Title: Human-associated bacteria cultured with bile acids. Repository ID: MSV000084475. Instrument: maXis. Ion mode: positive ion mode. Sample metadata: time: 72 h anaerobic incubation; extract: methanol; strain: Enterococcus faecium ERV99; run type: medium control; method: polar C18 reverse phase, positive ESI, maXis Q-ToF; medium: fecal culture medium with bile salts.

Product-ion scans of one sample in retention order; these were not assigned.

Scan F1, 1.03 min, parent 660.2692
m/z  Height
133.048  120
200.128  270
201.132  82
210.113  155
211.059  145
228.122  219
229.073  74
229.133  65
246.134  999
247.134  288
264.145  68
343.162  69
378.179  103
396.183  79

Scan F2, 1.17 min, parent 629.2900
m/z  Height
120.083  139
157.093  113
166.085  140
199.104  150
234.109  124
242.115  144
263.105  153
297.158  133
331.162  307
337.155  157
339.167  133
501.230  999
502.237  414
625.032  115

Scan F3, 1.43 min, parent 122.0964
m/z  Height
77.038  381
78.041  116
78.982  45
79.054  540
80.057  154
81.035  61
90.946  65
103.054  999
104.062  95
105.044  245
105.071  706
109.944  37
119.069  48

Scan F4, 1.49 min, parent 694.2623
m/z  Height
152.062  139
178.082  100
216.104  192
275.182  107
280.119  999
281.116  212
387.178  105
473.089  125
539.292  105
553.354  103
572.416  125
622.040  110
679.198  107
682.830  107

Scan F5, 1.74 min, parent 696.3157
m/z  Height
115.084  116
234.112  161
252.135  198
262.108  208
280.119  999
281.124  190
326.162  163
329.010  121
352.139  116
367.803  143
372.195  121
408.198  131
409.050  121
412.158  190

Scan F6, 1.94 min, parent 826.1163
m/z  Height
145.050  89
188.068  240
188.100  42
189.075  104
205.093  108
209.088  47
299.991  61
454.190  55
476.556  60
606.912  49
622.026  999
623.025  45
624.031  70
649.536  48

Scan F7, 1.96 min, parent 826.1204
m/z  Height
132.083  36
188.068  228
189.075  36
205.099  177
280.116  34
332.978  41
477.987  49
498.953  33
505.255  30
584.506  36
601.451  47
609.089  35
622.031  999
623.027  103

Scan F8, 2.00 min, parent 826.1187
m/z  Height
188.071  334
205.095  77
622.031  999
623.029  114

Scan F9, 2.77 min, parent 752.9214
m/z  Height
86.096  300
195.114  274
215.138  999
227.101  205
230.113  384
312.189  219
316.188  323
344.179  742
588.292  421
635.347  459
636.351  439
640.374  260
653.356  664
659.832  208

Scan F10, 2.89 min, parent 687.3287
m/z  Height
136.075  248
155.081  165
201.126  139
227.104  126
229.156  999
230.163  144
247.147  139
303.093  132
440.240  127
441.256  129
542.268  119
667.164  260
685.176  219
685.277  127

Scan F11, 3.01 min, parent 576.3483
m/z  Height
86.097  298
128.094  195
183.150  200
185.162  200
188.071  200
197.128  288
215.140  245
232.176  192
302.146  999
390.726  248
393.101  202
398.049  216
404.731  224
441.310  245

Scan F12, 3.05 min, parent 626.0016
m/z  Height
539.999  36
541.009  38
622.030  284
623.031  999
624.033  189

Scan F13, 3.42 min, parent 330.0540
m/z  Height
108.043  262
140.015  296
156.016  335
189.067  285
206.139  279
229.165  285
232.880  469
232.968  357
240.005  279
249.032  324
278.076  262
283.145  279
288.981  301
311.078  999

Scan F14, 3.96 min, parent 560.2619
m/z  Height
103.039  44
112.077  49
120.082  44
263.028  55
281.131  44
344.833  47
434.522  43
454.998  48
461.917  48
524.234  44
538.741  48
557.257  66
558.241  49
560.262  999

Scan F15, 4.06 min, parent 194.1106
m/z  Height
79.057  114
82.063  77
93.070  84
107.049  862
112.028  77
121.992  94
134.014  86
135.044  999
136.048  151
137.088  114
149.066  104
149.954  141
156.934  80
169.059  94

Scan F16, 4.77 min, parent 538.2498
m/z  Height
84.958  103
186.957  84
201.109  91
379.002  105
383.066  87
386.873  94
390.896  105
394.883  108
420.936  96
422.896  96
455.696  117
520.242  328
522.244  119
538.249  999

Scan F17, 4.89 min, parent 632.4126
m/z  Height
337.253  48
355.263  999
356.267  289
357.272  31
373.275  217
374.278  55
431.277  128
432.280  46
447.242  179
448.247  51
465.253  277
466.257  88
483.262  70

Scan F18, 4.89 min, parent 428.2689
m/z  Height
159.117  40
199.150  30
213.165  51
227.176  36
245.154  59
337.256  31
355.263  999
356.266  308
357.270  61
373.272  42
411.220  53

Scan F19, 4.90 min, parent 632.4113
m/z  Height
245.154  32
337.253  51
355.263  999
356.266  325
357.266  38
373.273  223
374.277  66
431.278  220
432.278  37
447.243  217
448.245  47
465.254  311
466.256  68
483.265  94

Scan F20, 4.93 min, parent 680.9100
m/z  Height
277.138  83
355.263  999
356.268  350
373.274  549
374.276  127
419.262  103
431.272  74
437.274  75
447.239  78
465.247  94
483.257  78
605.401  113
623.409  82
632.410  95

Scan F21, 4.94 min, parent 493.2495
m/z  Height
82.945  114
393.195  102
411.224  130
429.231  213
431.279  436
432.279  269
433.286  114
447.241  899
448.252  300
449.286  101
465.251  999
466.256  303
467.259  94
484.279  94

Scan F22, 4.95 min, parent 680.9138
m/z  Height
84.043  74
159.119  70
355.263  999
356.266  167
373.274  64
410.258  103
447.238  192
448.251  149
451.235  79
456.740  86
465.248  309
469.249  73
483.265  119
495.535  64

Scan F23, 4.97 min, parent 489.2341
m/z  Height
80.947  145
217.066  117
355.265  109
409.292  105
429.230  485
429.732  135
431.273  254
433.231  226
447.244  999
453.258  405
465.252  896
466.266  109
466.742  115
483.262  155

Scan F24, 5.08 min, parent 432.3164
m/z  Height
136.121  439
163.118  626
185.160  439
204.187  659
210.921  428
231.172  549
234.913  461
245.189  758
321.261  681
339.269  977
340.279  999
352.890  406
377.213  527
415.302  879

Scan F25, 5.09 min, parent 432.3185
m/z  Height
80.948  439
81.072  479
133.103  659
157.103  509
162.017  490
168.939  450
201.164  450
229.151  420
258.190  579
281.115  439
297.244  569
304.124  420
339.267  999
414.298  599

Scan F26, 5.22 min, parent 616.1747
m/z  Height
136.078  452
204.981  462
331.978  358
333.003  349
373.965  405
383.263  462
451.191  396
453.259  358
476.022  528
486.765  358
494.003  405
515.873  509
539.996  490
558.014  999

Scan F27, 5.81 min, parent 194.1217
m/z  Height
84.960  88
107.048  913
116.003  50
120.087  86
120.965  54
123.090  75
128.989  100
135.043  999
136.046  255
151.063  82
152.953  71
162.997  107

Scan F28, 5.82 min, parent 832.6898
m/z  Height
90.976  116
184.075  999
200.949  181
216.934  108
240.173  105
374.742  126
436.845  118
472.746  142
567.143  126
611.223  124
707.011  110
712.459  113
768.746  116
771.860  108

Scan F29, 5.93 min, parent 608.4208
m/z  Height
275.197  33
339.267  51
357.279  999
358.282  332
403.269  40
412.274  52
412.773  37
431.245  99
432.249  34
449.258  221
450.259  44
467.266  106
468.269  58
608.422  39

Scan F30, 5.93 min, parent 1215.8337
m/z  Height
431.255  55
437.264  83
823.541  999
824.544  492
825.546  158
826.551  35
829.558  145
830.561  39

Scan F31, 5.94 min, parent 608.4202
m/z  Height
163.149  39
261.187  38
339.269  50
357.278  999
358.283  246
359.285  38
394.264  41
412.275  42
431.247  155
432.253  40
449.257  293
450.265  74
467.267  159
468.268  58

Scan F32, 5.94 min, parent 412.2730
m/z  Height
121.103  69
135.121  70
147.116  81
163.145  68
175.148  65
215.177  112
247.169  140
261.187  77
275.198  140
321.255  60
339.272  65
357.277  999
358.281  291
395.224  121

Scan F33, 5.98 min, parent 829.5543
m/z  Height
184.073  159
357.281  48
415.282  95
433.297  43
434.296  39
437.193  383
437.263  999
438.204  91
438.266  251
628.386  40
631.494  33
757.514  37
825.549  64
829.559  345

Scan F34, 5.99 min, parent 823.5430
m/z  Height
184.073  75
415.283  141
431.260  353
432.264  135
434.299  70
437.194  147
437.265  295
449.261  134
468.263  67
569.561  70
627.386  193
627.902  163
628.394  122
823.540  999

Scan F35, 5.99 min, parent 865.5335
m/z  Height
80.948  110
82.945  149
415.295  85
437.263  265
471.183  70
473.162  69
473.243  999
474.238  279
475.243  353
476.242  185
494.271  72
800.151  86
823.978  78
861.409  72

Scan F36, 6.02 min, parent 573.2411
m/z  Height
107.086  65
179.083  86
210.924  72
415.281  137
427.989  72
434.856  102
437.263  999
438.270  169
449.258  70
467.283  68
489.998  74
505.242  180
547.175  79
553.227  70

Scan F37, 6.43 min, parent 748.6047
m/z  Height
85.029  70
125.001  75
168.984  76
174.955  72
184.073  999
200.948  120
219.018  63
226.875  63
264.274  155
308.293  70
342.902  69
362.207  72
416.871  65
446.391  63

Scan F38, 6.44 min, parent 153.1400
m/z  Height
82.066  124
96.082  286
98.083  55
111.090  102
114.091  98
124.097  67
125.085  88
125.105  153
153.138  999

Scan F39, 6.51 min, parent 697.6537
m/z  Height
158.964  228
164.927  81
164.984  71
184.074  509
208.098  75
226.954  69
294.287  75
357.145  71
360.322  999
361.327  131
365.134  71
379.261  96
446.190  75
497.325  75

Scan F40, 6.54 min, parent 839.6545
m/z  Height
158.964  255
184.073  999
226.954  378
346.791  166
362.931  325
430.914  277
652.606  149
653.605  164
654.603  212
657.605  313
779.619  325
780.593  260
781.591  200
839.661  368

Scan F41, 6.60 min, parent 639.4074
m/z  Height
80.943  107
175.039  110
185.885  115
226.953  100
230.898  100
240.913  107
282.277  177
301.140  122
373.199  102
455.263  97
467.321  102
488.975  115
628.863  107
639.404  999

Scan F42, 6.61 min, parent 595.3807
m/z  Height
158.958  67
159.116  62
164.145  74
200.953  85
204.929  62
226.945  62
252.881  230
253.880  113
320.858  122
349.247  74
388.847  60
412.874  66
546.837  66
595.384  999

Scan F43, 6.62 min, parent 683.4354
m/z  Height
90.978  95
174.953  82
217.045  99
228.908  71
236.135  73
299.044  75
315.115  101
326.934  75
348.904  82
353.764  97
356.065  134
364.256  84
524.771  73
683.433  999

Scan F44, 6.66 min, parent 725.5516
m/z  Height
86.096  177
109.106  158
184.076  165
185.078  165
252.880  137
264.926  206
320.869  223
336.918  180
542.489  999
543.494  546
545.511  144
666.487  659
668.489  230
725.551  180

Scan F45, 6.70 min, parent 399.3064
m/z  Height
121.027  50
123.078  81
125.001  88
158.963  67
167.146  76
184.077  99
260.156  62
354.321  50
373.969  50
379.311  47
383.412  56
396.479  50
397.296  53
399.308  999

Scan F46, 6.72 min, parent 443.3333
m/z  Height
123.046  148
128.951  191
156.173  114
241.040  132
244.846  114
262.864  175
284.848  117
299.962  130
340.191  119
355.322  148
413.173  170
423.296  111
441.309  109
443.332  999

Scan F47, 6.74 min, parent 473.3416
m/z  Height
90.977  628
93.068  727
165.038  571
184.889  485
200.953  999
212.105  528
214.241  556
226.875  556
232.264  713
287.183  685
289.090  799
326.315  514
387.336  913
471.282  913

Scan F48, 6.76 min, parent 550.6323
m/z  Height
180.116  999
184.074  930
191.107  527
210.052  721
218.924  458
284.821  458
307.156  472
307.919  708
313.077  638
437.260  805
497.800  513
547.324  472
547.518  888
548.501  458

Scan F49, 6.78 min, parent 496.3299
m/z  Height
90.976  652
139.037  115
158.964  380
202.900  91
212.240  98
226.877  106
226.951  999
310.332  150
343.146  96
353.162  102
384.770  96
430.957  104
431.235  96
496.329  795

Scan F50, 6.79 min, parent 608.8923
m/z  Height
81.069  81
90.976  207
125.040  72
158.964  224
184.885  118
200.953  999
226.952  72
249.110  79
264.267  69
336.922  91
417.238  93
438.209  88
506.367  79
606.388  175

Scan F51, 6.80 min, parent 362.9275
m/z  Height
90.976  999
158.963  367
184.888  266
199.017  72
215.029  98
226.949  293
242.848  80
292.281  74
303.218  83
314.848  116
333.250  121
339.332  94
360.328  80
361.144  74

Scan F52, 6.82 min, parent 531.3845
m/z  Height
90.975  166
129.055  62
137.058  47
158.966  77
226.955  87
262.919  49
283.270  103
284.815  53
310.843  49
324.288  49
436.239  53
528.501  52
529.505  83
531.384  999

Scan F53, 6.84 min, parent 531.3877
m/z  Height
85.107  66
90.977  122
136.113  66
158.961  111
200.953  119
226.955  210
283.265  226
284.263  92
302.862  72
343.234  84
447.230  82
529.273  103
529.562  118
531.388  999

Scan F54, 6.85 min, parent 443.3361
m/z  Height
107.066  66
128.960  63
149.041  69
225.053  87
265.123  77
321.135  103
332.039  58
359.026  61
383.212  58
411.740  64
425.305  58
440.447  85
441.252  61
443.335  999

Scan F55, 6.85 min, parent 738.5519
m/z  Height
90.977  391
147.005  170
158.964  354
184.074  925
185.072  147
200.955  399
226.955  236
265.942  181
269.114  170
352.908  147
683.507  168
735.494  317
736.493  228
738.560  999

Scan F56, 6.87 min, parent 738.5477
m/z  Height
90.976  143
164.009  106
184.072  947
200.951  119
210.010  115
226.954  293
250.183  107
352.837  163
400.909  119
557.319  104
691.507  106
735.489  285
736.488  119
738.552  999

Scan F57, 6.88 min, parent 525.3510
m/z  Height
91.053  79
158.966  99
184.890  247
226.952  143
252.877  480
253.853  72
283.260  191
311.287  81
320.847  78
522.533  88
522.607  245
523.325  102
523.599  182
525.349  999

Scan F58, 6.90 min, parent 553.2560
m/z  Height
90.977  55
142.066  36
158.963  55
182.156  43
216.929  55
266.110  37
298.352  115
379.262  40
419.181  68
437.273  102
507.381  41
550.631  578
551.632  297
553.256  999

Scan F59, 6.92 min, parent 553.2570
m/z  Height
128.955  47
225.044  39
264.271  51
266.059  23
281.112  28
283.272  23
299.357  23
419.184  73
437.268  23
485.116  23
549.993  23
550.627  370
551.632  198
553.256  999

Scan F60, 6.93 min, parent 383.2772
m/z  Height
90.979  113
97.050  76
135.119  76
162.104  68
185.136  65
196.072  79
246.110  65
246.869  61
248.913  68
266.857  65
338.133  81
370.311  63
381.154  74
383.275  999
